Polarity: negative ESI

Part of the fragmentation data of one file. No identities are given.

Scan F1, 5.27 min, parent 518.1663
(293.2124,1000)
(518.1667,447)

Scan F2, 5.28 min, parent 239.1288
(239.1288,1000)

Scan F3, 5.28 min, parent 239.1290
(154.0637,244)
(195.1393,1000)
(239.1297,91)

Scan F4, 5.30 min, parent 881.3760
(381.2074,1000)
(382.2107,258)
(881.3760,117)

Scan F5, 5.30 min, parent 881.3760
(339.1966,116)
(381.2076,1000)
(425.1973,342)

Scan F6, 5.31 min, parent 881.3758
(113.0244,78)
(123.0452,212)
(339.1973,90)
(381.2076,1000)

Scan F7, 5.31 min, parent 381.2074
(381.2074,1000)

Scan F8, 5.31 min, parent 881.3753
(339.1966,117)
(381.2073,1000)
(425.1971,343)

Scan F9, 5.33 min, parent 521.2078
(521.2077,1000)

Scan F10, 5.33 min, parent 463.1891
(463.1898,1000)
(463.2689,291)

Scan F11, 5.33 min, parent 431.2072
(75.0085,59)
(87.0087,408)
(283.2064,45)
(313.2176,53)
(355.2294,61)
(357.2077,95)
(399.2180,1000)
(413.1954,52)

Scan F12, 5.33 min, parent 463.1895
(463.1895,1000)
(463.2701,675)

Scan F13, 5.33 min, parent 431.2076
(59.0136,56)
(75.0087,33)
(87.0088,303)
(285.1849,13)
(311.1656,16)
(313.2178,14)
(339.1604,15)
(343.1917,15)
(355.2315,14)
(357.2082,25)
(371.1826,25)
(381.1735,13)
(399.2182,252)
(413.1971,40)
(431.2036,1000)

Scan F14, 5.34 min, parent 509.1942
(509.1974,1000)
(509.2885,157)

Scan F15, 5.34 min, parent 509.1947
(509.1957,1000)

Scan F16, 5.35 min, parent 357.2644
(117.0195,112)
(197.1337,42)
(213.1651,75)
(253.1598,59)
(257.1549,110)
(269.1910,54)
(281.2484,62)
(357.2652,1000)

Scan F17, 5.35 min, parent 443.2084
(427.2132,1000)
(428.2165,289)
(431.2076,133)
(443.2084,123)

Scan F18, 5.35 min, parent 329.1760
(329.1760,1000)

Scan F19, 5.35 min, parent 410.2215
(78.9588,316)
(152.9960,1000)

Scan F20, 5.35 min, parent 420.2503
(358.2472,50)
(374.2450,1000)
(420.2465,82)

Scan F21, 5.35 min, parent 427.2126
(309.1862,43)
(351.1968,58)
(353.1760,217)
(395.1866,1000)
(427.2168,545)

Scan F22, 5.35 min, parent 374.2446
(374.2446,1000)

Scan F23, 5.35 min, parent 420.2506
(358.2475,70)
(374.2455,1000)
(420.2470,128)

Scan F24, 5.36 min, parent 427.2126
(427.2126,1000)

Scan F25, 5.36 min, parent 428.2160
(427.2126,1000)
(428.2160,286)

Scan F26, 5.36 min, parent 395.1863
(395.1863,1000)

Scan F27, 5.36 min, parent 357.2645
(329.1757,1000)
(330.1789,203)
(357.2645,293)

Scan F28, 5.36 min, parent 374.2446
(374.2451,1000)

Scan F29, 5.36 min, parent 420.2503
(374.2450,1000)
(420.2462,41)

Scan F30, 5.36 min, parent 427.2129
(309.1863,49)
(351.1971,56)
(353.1764,214)
(395.1870,1000)
(427.2162,538)

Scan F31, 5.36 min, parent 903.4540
(461.1740,231)
(462.1773,61)
(463.1707,65)
(477.2494,258)
(478.2527,76)
(513.2262,215)
(514.2296,59)
(515.2229,68)
(519.2236,81)
(523.2549,1000)
(524.2582,341)
(525.2606,63)
(851.4013,269)
(852.4046,160)
(853.4132,87)
(903.4540,108)

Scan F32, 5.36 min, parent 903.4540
(381.2077,260)
(397.2019,41)
(425.1975,1000)
(445.2251,48)
(477.2496,200)
(903.4525,72)

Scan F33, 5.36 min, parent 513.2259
(477.2484,763)
(513.2233,1000)

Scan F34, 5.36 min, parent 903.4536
(381.2074,305)
(425.1975,1000)
(477.2510,189)

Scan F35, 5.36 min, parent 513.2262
(477.2506,75)
(513.2264,1000)

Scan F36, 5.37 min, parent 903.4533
(381.2075,298)
(425.1973,1000)
(477.2491,175)

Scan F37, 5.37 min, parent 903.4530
(195.0667,46)
(339.1967,43)
(381.2076,333)
(397.2019,50)
(425.1974,1000)
(445.2229,52)
(477.2500,198)
(903.4545,87)

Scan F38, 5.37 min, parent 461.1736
(117.0195,106)
(317.2118,234)
(425.1967,1000)
(461.1673,800)

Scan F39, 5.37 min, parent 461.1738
(425.1974,1000)

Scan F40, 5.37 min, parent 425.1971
(397.2022,187)
(425.1974,1000)

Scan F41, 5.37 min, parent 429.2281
(397.2025,1000)
(429.2229,300)

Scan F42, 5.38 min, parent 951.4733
(425.1971,1000)
(426.2004,280)
(427.2138,113)
(429.2279,161)
(430.2313,47)
(470.3234,904)
(471.2022,163)
(471.3264,248)
(472.2055,48)
(472.3292,41)
(473.2184,49)
(477.2490,50)
(501.1765,214)
(502.1799,62)
(523.2545,193)
(524.2579,58)
(851.4010,86)
(852.4041,48)

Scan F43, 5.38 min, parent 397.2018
(397.2020,1000)

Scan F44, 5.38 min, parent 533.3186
(470.3232,1000)
(471.3259,251)
(472.3286,41)
(506.2995,78)

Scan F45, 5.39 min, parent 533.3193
(61.9881,131)
(130.0875,163)
(242.1872,59)
(470.3241,1000)

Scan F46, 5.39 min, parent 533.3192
(61.9880,509)
(130.0875,375)
(470.3240,1000)

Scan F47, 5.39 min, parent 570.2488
(568.2537,56)
(570.2487,1000)

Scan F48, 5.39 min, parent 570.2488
(99.9259,506)
(115.9208,1000)
(116.9286,773)
(125.9290,130)
(157.9187,136)
(183.1504,162)
(366.0775,85)
(487.2149,160)
(490.2402,83)
(516.2173,76)
(570.2484,693)

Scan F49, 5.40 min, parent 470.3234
(470.3234,1000)

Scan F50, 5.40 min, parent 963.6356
(470.3234,1000)
(471.3261,316)
(472.3289,52)
(941.6541,153)
(942.6570,83)

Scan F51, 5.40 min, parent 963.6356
(130.0873,247)
(229.1559,40)
(242.1874,103)
(328.1882,41)
(342.2032,65)
(470.3238,1000)
(963.6368,366)
